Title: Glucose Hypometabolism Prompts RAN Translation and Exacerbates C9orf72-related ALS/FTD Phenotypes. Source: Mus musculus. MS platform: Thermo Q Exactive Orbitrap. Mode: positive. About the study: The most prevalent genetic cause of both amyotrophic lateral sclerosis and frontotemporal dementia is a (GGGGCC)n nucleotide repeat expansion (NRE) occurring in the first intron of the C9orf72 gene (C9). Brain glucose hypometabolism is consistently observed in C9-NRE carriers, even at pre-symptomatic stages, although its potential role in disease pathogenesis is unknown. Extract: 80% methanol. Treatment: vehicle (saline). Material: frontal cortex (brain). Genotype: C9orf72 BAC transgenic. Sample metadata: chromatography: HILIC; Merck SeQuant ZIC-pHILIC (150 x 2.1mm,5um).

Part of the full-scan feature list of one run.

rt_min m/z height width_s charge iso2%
10.90 367.138 9.5e6 10 1 2
10.90 370.051 7.4e5 16 - -
10.92 206.054 1.1e6 17 - -
10.92 81.044 7.8e5 13 - -
10.92 427.104 5.5e5 10 - -
10.94 184.079 1.5e6 12 - -
10.96 251.068 5.3e5 12 - -
10.98 340.027 4.4e5 26 - -
11.00 232.128 8.5e6 11 1 1
11.00 130.159 1.3e6 5 - -
11.02 491.155 1.6e6 13 1 4
11.02 81.044 7.3e5 7 - -
11.04 308.075 5.2e5 13 - -
11.06 615.172 2.0e6 12 1 9
11.08 308.090 1.2e8 13 1 4
11.10 179.048 1.0e6 14 1 -
11.10 233.058 5.0e5 13 - -
11.12 519.177 7.1e5 14 1 -
11.12 84.044 4.1e5 7 - -
11.14 637.155 5.0e5 13 1 12
11.18 84.044 3.0e6 5 - -
11.18 114.066 2.6e6 7 - -
11.18 123.055 1.1e6 31 - -
11.20 330.072 5.0e6 24 - -
11.20 163.132 4.4e6 5 - -
11.20 245.112 1.3e6 14 1 -
11.20 346.046 7.3e5 22 1 12
11.22 171.076 7.5e6 6 - -
11.22 148.055 3.4e6 14 - -
11.22 148.071 5.9e5 15 - -
11.24 189.086 1.0e6 14 - -
11.26 148.060 7.0e8 12 1 1
11.26 130.049 7.2e7 12 1 1
11.26 102.055 9.5e6 12 1 -
11.26 84.044 5.6e6 5 1 -
11.26 295.113 5.5e5 12 1 -
11.26 331.075 5.0e5 25 - -
11.26 172.060 4.4e5 13 - -
11.28 149.057 2.6e6 12 - -
11.28 131.034 8.1e5 9 - -
11.28 81.045 7.8e5 20 - -
11.30 172.079 6.0e5 15 - -
11.30 148.045 5.8e5 7 - -
11.32 148.073 4.1e5 11 - -
11.34 114.066 2.8e6 20 - -
11.36 171.149 8.4e5 407 - -
11.36 132.101 8.3e5 45 - -
11.38 489.113 2.7e6 12 1 4
11.38 137.070 1.5e6 17 1 -
11.38 130.159 1.4e6 14 - -
11.38 144.982 9.3e5 20 - -
11.38 144.065 8.6e5 7 - -
11.40 162.075 7.8e6 11 1 -
11.40 304.113 5.0e5 11 1 -
11.42 104.070 2.4e6 13 - -
11.42 144.102 6.6e5 5 - -
11.45 116.034 2.2e6 5 - -
11.45 88.039 1.9e6 5 - -
11.47 130.159 1.4e6 17 - -
11.51 212.094 1.5e7 46 1 4
11.53 134.044 5.8e7 12 1 1
11.53 116.034 3.4e6 8 1 -
11.53 135.048 3.2e6 12 1 1
11.53 88.039 3.0e6 10 1 -
11.53 175.071 1.5e6 12 1 -
11.53 157.060 1.2e6 12 1 -
11.55 233.149 4.6e7 12 1 1
11.55 276.118 2.3e7 11 1 1
11.55 144.101 3.5e6 12 1 -
11.55 231.097 1.6e6 14 1 -
11.57 298.100 5.9e5 12 1 -
11.61 136.061 6.5e5 6 - -
11.61 249.062 4.7e5 16 - -
11.63 156.076 5.3e6 57 - -
11.63 205.081 1.5e6 10 1 -
11.63 219.133 6.1e5 11 1 -
11.63 275.051 5.2e5 10 1 -
11.67 88.039 8.0e5 8 - -
11.69 260.196 5.2e6 15 1 1
11.69 256.092 2.8e6 12 1 -
11.69 114.066 2.4e6 39 - -
11.69 212.052 1.7e6 11 1 -
11.71 190.070 2.3e6 12 1 -
11.71 104.070 2.1e6 16 - -
11.73 283.044 3.3e6 11 1 2
11.73 234.076 9.3e5 18 - -
11.73 424.063 6.7e5 10 1 -
11.73 164.008 6.6e5 16 - -
11.75 142.026 3.3e7 13 1 1
11.75 277.138 9.4e5 12 1 -
11.75 143.029 8.2e5 11 - -
11.75 353.113 4.2e5 12 1 -
11.77 271.103 5.4e5 12 1 -
11.82 144.982 1.1e6 36 - -
11.82 220.081 8.7e5 21 1 -
11.82 136.061 6.7e5 177 - -
11.86 384.113 3.8e6 9 1 2
11.86 314.039 5.7e5 12 - -
11.90 173.020 4.4e6 12 1 2
11.90 140.010 7.6e5 13 - -
